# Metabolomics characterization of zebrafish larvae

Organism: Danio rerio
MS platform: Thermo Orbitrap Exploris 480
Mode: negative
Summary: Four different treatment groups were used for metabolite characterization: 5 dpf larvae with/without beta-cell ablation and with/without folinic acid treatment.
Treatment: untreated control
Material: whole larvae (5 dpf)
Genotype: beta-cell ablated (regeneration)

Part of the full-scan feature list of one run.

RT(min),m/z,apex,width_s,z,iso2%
2.74,332.117,8.6e4,7,-,-
2.74,174.086,8.3e4,5,-,-
2.74,92.838,8.2e4,12,-,-
2.74,200.031,7.8e4,5,-,-
2.74,214.108,6.6e4,3,-,-
2.76,186.067,4.1e5,5,-,-
2.76,247.003,2.1e5,4,-,-
2.76,189.077,1.7e5,5,-,-
2.76,211.134,1.2e5,5,-,-
2.76,225.113,1.1e5,14,-,-
2.76,340.144,7.9e4,4,-,-
2.76,405.250,7.5e4,9,-,-
2.76,243.087,6.1e4,10,-,-
2.77,275.150,7.0e5,4,1,-
2.77,88.004,4.1e5,57,-,-
2.77,286.969,3.6e5,6,-,-
2.77,265.110,3.5e5,5,2,-
2.77,311.071,2.9e5,4,-,-
2.77,165.019,2.8e5,11,-,-
2.77,216.012,2.7e5,5,-,-
2.77,188.002,2.0e5,4,-,-
2.77,192.034,1.9e5,4,-,-
2.77,155.108,1.8e5,3,-,-
2.77,243.124,1.6e5,12,-,-
2.77,197.082,1.5e5,5,-,-
2.77,215.092,1.4e5,13,-,-
2.77,216.263,1.4e5,7,-,-
2.77,143.483,1.3e5,6,-,-
2.77,269.049,1.2e5,3,-,-
2.77,283.155,1.1e5,7,-,-
2.77,172.528,1.1e5,3,-,-
2.77,127.004,9.6e4,5,-,-
2.77,288.127,8.7e4,7,-,-
2.77,132.929,7.7e4,19,-,-
2.77,386.213,6.6e4,7,-,-
2.77,151.007,6.1e4,3,-,-
2.77,288.352,6.0e4,4,-,-
2.78,183.103,6.0e5,5,1,-
2.78,224.060,2.4e5,5,-,-
2.78,316.991,1.5e5,4,-,-
2.78,153.086,1.4e5,7,-,-
2.78,143.979,1.4e5,5,-,-
2.78,259.191,1.1e5,7,-,-
2.78,336.160,7.7e4,7,-,-
2.79,193.051,5.8e5,4,-,-
2.79,204.067,4.0e5,5,1,-
2.79,104.025,3.7e5,82,-,-
2.79,102.010,2.3e5,32,-,-
2.79,250.075,2.1e5,5,-,-
2.79,300.156,2.1e5,5,-,-
2.79,130.931,2.0e5,16,-,-
2.79,537.213,1.9e5,6,1,-
2.79,245.176,1.1e5,6,-,-
2.79,545.279,9.0e4,5,-,-
2.79,419.229,8.9e4,5,-,-
2.79,216.088,8.6e4,4,-,-
2.79,303.138,8.3e4,3,-,-
2.79,213.077,6.9e4,11,-,-
2.79,448.055,6.1e4,3,-,-
2.80,215.020,4.9e5,73,-,-
2.80,475.066,4.1e5,3,-,-
2.80,309.280,3.9e5,14,1,-
2.80,319.140,3.8e5,6,1,-
2.80,294.062,3.4e5,4,-,-
2.80,267.976,3.3e5,3,-,-
2.80,265.978,3.2e5,4,-,-
2.80,571.117,3.0e5,3,-,-
2.80,364.122,2.5e5,4,-,-
2.80,145.087,2.2e5,14,-,-
2.80,170.082,1.9e5,5,-,-
2.80,477.250,1.9e5,3,-,-
2.80,267.748,1.8e5,7,-,-
2.80,214.833,1.7e5,8,-,-
2.80,143.071,1.7e5,5,-,-
2.80,241.108,1.6e5,7,-,-
2.80,287.150,1.5e5,8,-,-
2.80,220.055,1.5e5,3,-,-
2.80,472.114,1.5e5,3,-,-
2.80,304.660,1.5e5,4,-,-
2.80,269.746,1.4e5,7,-,-
2.80,212.835,1.4e5,7,-,-
2.80,384.981,1.3e5,3,-,-
2.80,535.197,1.2e5,7,-,-
2.80,224.026,1.2e5,3,-,-
2.80,375.202,1.1e5,7,-,-
2.80,773.534,1.0e5,18,-,-
2.80,273.134,1.0e5,13,-,-
2.80,331.140,1.0e5,7,-,-
2.80,391.234,9.5e4,7,-,-
2.80,391.198,8.6e4,8,-,-
2.80,216.830,8.6e4,5,-,-
2.80,563.124,7.6e4,3,-,-
2.80,230.997,7.4e4,4,-,-
2.80,155.071,6.8e4,9,-,-
2.81,399.145,5.9e5,4,1,-
2.81,251.059,3.9e5,7,-,-
2.81,265.075,3.7e5,6,-,-
2.81,246.073,3.2e5,4,-,-
2.81,222.029,3.0e5,4,-,-
2.81,406.154,2.6e5,3,-,-
